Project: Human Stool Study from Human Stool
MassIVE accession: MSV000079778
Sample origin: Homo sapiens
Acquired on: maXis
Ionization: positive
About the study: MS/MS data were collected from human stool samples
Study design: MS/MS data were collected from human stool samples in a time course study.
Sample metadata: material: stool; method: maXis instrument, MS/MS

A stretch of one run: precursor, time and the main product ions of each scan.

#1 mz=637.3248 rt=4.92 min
"Mass","relative abundance (%)"
"344.174","100"
"343.167","40"
"637.326","38"
"345.178","30"
"469.257","20"
"512.241","14"
"470.261","10"
"468.250","6"
"513.245","5"
"271.144","4"
"180.102","4"
"346.177","3"

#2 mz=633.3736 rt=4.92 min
"Mass","relative abundance (%)"
"344.174","100"
"343.164","41"
"469.257","24"
"512.241","16"
"180.101","10"
"468.251","6"
"510.222","6"
"271.148","3"
"345.178","3"
"120.079","3"
"168.102","3"
"329.149","3"
"166.087","2"
"305.188","2"
"387.165","2"
"155.069","2"
"285.161","2"
"126.094","2"
"177.110","2"

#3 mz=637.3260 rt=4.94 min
"Mass","relative abundance (%)"
"344.174","100"
"343.166","38"
"637.325","32"
"345.176","27"
"512.241","15"
"510.227","13"
"469.261","13"
"470.265","8"
"180.102","5"
"511.226","5"
"513.244","4"
"346.182","4"
"468.252","4"
"635.313","3"
"120.081","3"
"471.269","2"

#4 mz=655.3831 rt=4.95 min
"Mass","relative abundance (%)"
"133.086","100"
"180.102","75"
"327.204","32"
"111.045","31"
"177.109","28"
"207.096","28"
"155.070","28"
"199.097","27"
"305.184","25"
"652.364","25"
"516.236","25"
"653.371","24"
"512.234","24"
"147.077","24"
"113.057","23"
"363.151","23"
"457.275","23"
"276.125","22"
"517.217","21"
"531.270","20"
"159.090","20"
"209.126","19"
"157.093","19"
"195.120","19"
"332.141","19"
"187.094","19"
"116.069","18"
"137.059","18"

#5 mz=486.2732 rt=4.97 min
"Mass","relative abundance (%)"
"361.189","100"
"486.273","29"
"362.192","22"
"345.145","11"
"196.107","10"
"343.177","8"
"182.089","5"
"349.140","5"
"168.065","4"
"138.092","4"
"363.193","4"
"180.102","3"
"344.181","3"
"289.122","3"
"178.097","3"
"346.150","2"

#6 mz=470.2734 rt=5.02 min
"Mass","relative abundance (%)"
"345.187","100"
"344.179","36"
"470.272","33"
"166.089","22"
"346.190","21"
"180.105","12"
"285.166","12"
"126.095","7"
"178.087","6"
"346.137","5"
"343.169","5"
"303.176","4"
"347.189","4"
"468.252","4"
"152.073","3"
"271.150","3"
"272.153","3"
"327.173","3"
"156.079","3"
"124.078","3"
"134.098","2"
"168.106","2"
"110.073","2"

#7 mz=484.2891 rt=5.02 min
"Mass","relative abundance (%)"
"359.202","100"
"360.205","26"
"361.193","26"
"484.288","25"
"196.111","15"
"345.152","12"
"180.103","10"
"178.099","7"
"362.197","6"
"349.144","5"
"156.081","5"
"126.094","5"
"253.100","4"
"286.171","4"
"166.089","3"
"182.089","3"
"482.264","3"
"358.192","3"
"120.083","3"
"343.182","3"
"259.149","3"
"138.094","3"
"238.084","3"
"184.110","3"
"272.147","3"
"207.093","3"
"423.177","3"
"101.061","3"

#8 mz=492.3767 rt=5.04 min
"Mass","relative abundance (%)"
"474.365","100"
"196.111","57"
"197.113","37"
"475.369","31"
"128.072","22"
"180.104","18"
"489.298","16"
"178.100","15"
"179.103","15"
"347.165","14"
"198.121","10"
"184.109","9"
"110.074","8"
"472.256","7"
"168.105","6"
"166.093","5"
"283.110","5"
"213.100","5"
"299.242","5"
"476.367","5"
"490.306","5"
"108.081","5"
"111.081","5"
"303.175","5"
"169.105","4"
"181.111","4"
"346.159","4"
"269.133","4"

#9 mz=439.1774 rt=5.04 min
"Mass","relative abundance (%)"
"207.100","100"
"208.099","47"
"192.084","33"
"235.103","25"
"180.085","24"
"206.088","20"
"190.069","11"
"169.056","9"
"205.079","8"
"375.145","7"
"124.078","6"
"178.077","5"
"377.139","5"
"151.089","5"
"339.167","5"
"258.108","4"
"193.086","4"
"191.075","4"
"181.087","4"
"179.079","3"
"236.105","3"
"322.140","3"
"153.072","3"
"385.185","3"
"187.067","3"
"378.143","2"
"209.102","2"
"333.096","2"

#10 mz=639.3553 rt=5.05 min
"Mass","relative abundance (%)"
"639.354","100"
"345.189","81"
"470.276","80"
"514.266","50"
"471.278","22"
"515.270","17"
"346.191","14"
"472.280","4"
"170.084","3"
"166.089","3"
"516.272","3"
"344.180","3"
"180.105","3"
"347.192","2"
"126.094","2"

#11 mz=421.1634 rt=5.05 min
"Mass","relative abundance (%)"
"207.096","100"
"253.137","54"
"206.087","46"
"192.081","26"
"180.087","25"
"295.148","20"
"208.099","19"
"225.153","18"
"294.144","18"
"235.106","17"
"299.228","17"
"224.098","17"
"234.155","17"
"168.108","16"
"236.128","16"
"276.124","14"
"153.064","14"
"174.133","13"
"206.119","13"
"254.144","12"
"190.066","11"
"280.094","11"
"171.078","11"
"202.087","11"
"216.114","11"
"165.075","11"
"243.094","10"
"307.130","10"

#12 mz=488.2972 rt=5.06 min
"Mass","relative abundance (%)"
"196.112","100"
"178.101","27"
"488.298","17"
"197.115","12"
"110.074","7"
"184.111","6"
"180.105","4"
"179.105","3"
"345.153","2"

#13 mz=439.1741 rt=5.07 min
"Mass","relative abundance (%)"
"207.097","100"
"208.098","23"
"192.082","22"
"180.083","17"
"206.086","13"
"235.101","13"
"190.068","6"
"169.055","5"
"205.078","5"
"375.142","4"
"124.077","4"
"258.106","3"
"178.076","3"
"151.088","3"
"193.085","3"
"377.135","3"
"181.086","2"
"191.073","2"
"339.164","2"
"179.077","2"
"153.072","2"
"322.137","2"

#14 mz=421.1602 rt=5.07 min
"Mass","relative abundance (%)"
"207.094","100"
"180.103","71"
"253.136","36"
"295.144","33"
"235.103","29"
"208.099","26"
"234.156","26"
"168.102","25"
"178.084","24"
"235.152","22"
"234.116","21"
"245.130","21"
"267.073","20"
"231.122","18"
"145.062","18"
"304.161","18"
"194.115","17"
"191.074","17"
"286.178","16"
"162.050","16"
"233.113","16"
"158.122","16"
"294.204","16"
"174.131","16"
"322.123","16"
"378.128","16"
"147.118","15"
"268.131","15"

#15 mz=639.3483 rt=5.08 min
"Mass","relative abundance (%)"
"470.272","100"
"345.185","98"
"639.346","89"
"514.263","67"
"321.186","33"
"471.275","29"
"168.104","27"
"346.189","20"
"303.173","19"
"515.263","19"
"275.180","11"
"196.098","10"
"178.087","10"
"166.087","9"
"293.190","8"
"150.094","8"
"180.103","7"
"322.188","6"
"126.093","6"
"472.280","5"
"170.083","5"
"347.188","5"
"169.103","4"
"513.320","4"
"344.180","4"
"516.273","4"
"304.177","4"
"388.230","3"

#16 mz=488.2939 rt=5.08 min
"Mass","relative abundance (%)"
"196.110","100"
"178.099","25"
"488.293","19"
"197.114","10"
"345.148","10"
"180.104","9"
"110.073","9"
"184.108","8"
"168.104","4"
"179.101","4"
"361.192","3"

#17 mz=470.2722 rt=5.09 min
"Mass","relative abundance (%)"
"345.186","100"
"470.272","46"
"346.188","22"
"166.088","13"
"180.105","7"
"126.093","7"
"344.177","6"
"285.162","4"
"272.154","4"
"347.191","4"
"303.175","3"
"271.146","3"
"178.089","2"

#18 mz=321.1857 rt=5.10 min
"Mass","relative abundance (%)"
"150.093","100"
"108.083","81"
"136.077","73"
"168.104","67"
"178.089","34"
"196.099","19"
"126.093","18"
"134.098","10"
"151.095","10"
"169.107","9"
"233.167","8"
"109.086","8"
"275.178","7"
"137.082","5"
"122.098","5"
"261.162","5"
"132.083","4"
"179.092","4"
"303.172","4"
"197.103","3"
"194.117","3"
"293.192","2"
"285.161","2"
"93.059","2"
"180.102","2"

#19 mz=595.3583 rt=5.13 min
"Mass","relative abundance (%)"
"303.172","100"
"180.102","53"
"469.286","31"
"595.356","24"
"344.200","24"
"304.176","19"
"470.281","17"
"305.188","13"
"168.104","12"
"306.167","11"
"196.102","11"
"315.189","10"
"182.085","10"
"230.084","10"
"471.276","10"
"166.089","9"
"116.069","9"
"305.165","9"
"428.252","9"
"346.199","9"
"593.331","9"
"349.169","9"
"282.103","9"
"177.098","8"
"274.086","8"
"141.109","8"
"519.300","8"
"185.062","8"

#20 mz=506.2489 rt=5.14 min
"Mass","relative abundance (%)"
"202.066","100"
"180.103","53"
"156.060","13"
"381.149","10"
"203.068","9"
"204.064","5"
"181.107","5"
"486.271","5"
"126.092","4"
"168.103","3"
"166.087","3"
"143.053","3"
"110.074","3"
"159.094","2"
"158.055","2"
"361.147","2"
"232.095","2"
"330.154","2"
"182.094","2"
"157.066","2"
"286.171","2"
"303.169","2"
"250.115","2"
"343.181","2"
"207.094","2"
"233.122","2"
"298.138","2"
"137.059","2"

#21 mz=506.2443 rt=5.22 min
"Mass","relative abundance (%)"
"202.066","100"
"180.102","34"
"156.060","14"
"203.069","7"
"181.106","5"
"204.061","4"
"157.058","4"
"168.102","3"
"188.071","3"
"215.106","2"

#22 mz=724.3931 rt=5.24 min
"Mass","relative abundance (%)"
"724.393","100"
"599.311","83"
"474.226","39"
"600.311","30"
"180.102","11"
"475.228","7"
"601.306","7"
"307.130","5"
"309.149","5"
"722.378","5"
"194.087","4"
"476.229","4"
"173.082","4"
"346.157","3"
"473.217","3"
"355.180","3"
"563.259","3"
"539.266","3"
"255.103","3"
"405.221","3"
"470.271","3"
"343.171","3"
"686.157","3"
"303.169","3"
"211.142","3"
"177.052","3"
"185.092","3"
"295.142","3"

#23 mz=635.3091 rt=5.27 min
"Mass","relative abundance (%)"
"510.225","100"
"511.227","33"
"635.308","31"
"343.129","29"
"512.230","7"
"344.132","5"
"180.102","3"
"359.124","3"
"450.201","3"
"492.216","2"

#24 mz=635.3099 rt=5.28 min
"Mass","relative abundance (%)"
"510.224","100"
"635.309","38"
"511.226","33"
"343.128","32"
"512.230","8"
"344.131","8"
"180.102","6"
"344.169","5"
"450.204","4"
"126.095","4"
"513.236","3"
"181.105","3"
"359.124","3"
"492.213","2"
"225.072","2"
"245.119","2"
"470.261","2"
"509.223","2"
"345.139","2"
"289.117","2"
"333.158","2"

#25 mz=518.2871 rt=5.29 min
"Mass","relative abundance (%)"
"500.275","100"
"375.192","72"
"501.276","41"
"166.086","28"
"398.342","21"
"357.182","19"
"376.195","16"
"180.102","15"
"518.292","11"
"303.170","10"
"210.110","9"
"196.098","7"
"315.173","7"
"502.280","6"
"301.155","5"
"482.259","5"
"276.126","5"
"399.348","5"
"126.091","4"
"309.085","4"
"263.084","4"
"167.089","4"
"374.182","4"
"373.173","4"
"391.172","4"
"358.182","4"
"281.094","4"
"215.113","3"

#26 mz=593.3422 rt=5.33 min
"Mass","relative abundance (%)"
"470.271","100"
"344.177","92"
"345.183","85"
"343.168","77"
"471.271","50"
"593.337","29"
"469.258","24"
"468.251","22"
"346.185","22"
"166.087","10"
"180.102","6"
"126.092","6"
"285.160","5"
"303.171","4"
"271.145","3"
"472.274","3"
"470.981","2"
"325.154","2"
"327.171","2"

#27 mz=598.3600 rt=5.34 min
"Mass","relative abundance (%)"
"470.271","100"
"471.273","91"
"345.185","80"
"595.355","70"
"596.357","70"
"346.186","50"
"472.273","20"
"166.087","15"
"347.188","8"
"180.102","7"
"126.092","6"
"344.174","5"
"303.171","4"
"598.359","3"
"285.161","3"
"473.276","3"
"178.087","2"
"327.171","2"
"167.090","2"

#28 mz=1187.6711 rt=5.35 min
"Mass","relative abundance (%)"
"595.352","100"
"596.354","25"
"593.336","14"
"594.337","5"
"470.267","5"
"597.357","4"

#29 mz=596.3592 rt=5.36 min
"Mass","relative abundance (%)"
"470.272","100"
"471.272","88"
"345.185","83"
"596.356","66"
"346.186","43"
"166.086","20"
"344.173","15"
"472.272","15"
"126.091","11"
"180.102","11"
"303.170","7"
"470.984","6"
"347.187","5"
"343.165","5"
"285.159","4"
"345.796","4"
"327.170","3"
"178.086","3"
"469.256","2"
"167.089","2"

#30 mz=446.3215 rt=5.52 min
"Mass","relative abundance (%)"
"428.314","100"
"430.328","51"
"429.315","35"
"160.096","14"
"431.335","13"
"128.070","12"
"273.218","9"
"260.185","9"
"142.086","9"
"161.130","8"
"271.202","7"
"180.099","6"
"161.099","6"
"162.135","5"
"126.093","5"
"255.207","5"
"135.083","5"
"410.311","4"
"345.177","4"
"325.151","4"
"101.058","4"
"274.220","4"
"114.091","3"
"192.103","3"
"446.320","3"
"381.202","3"
"133.098","3"
"138.092","3"
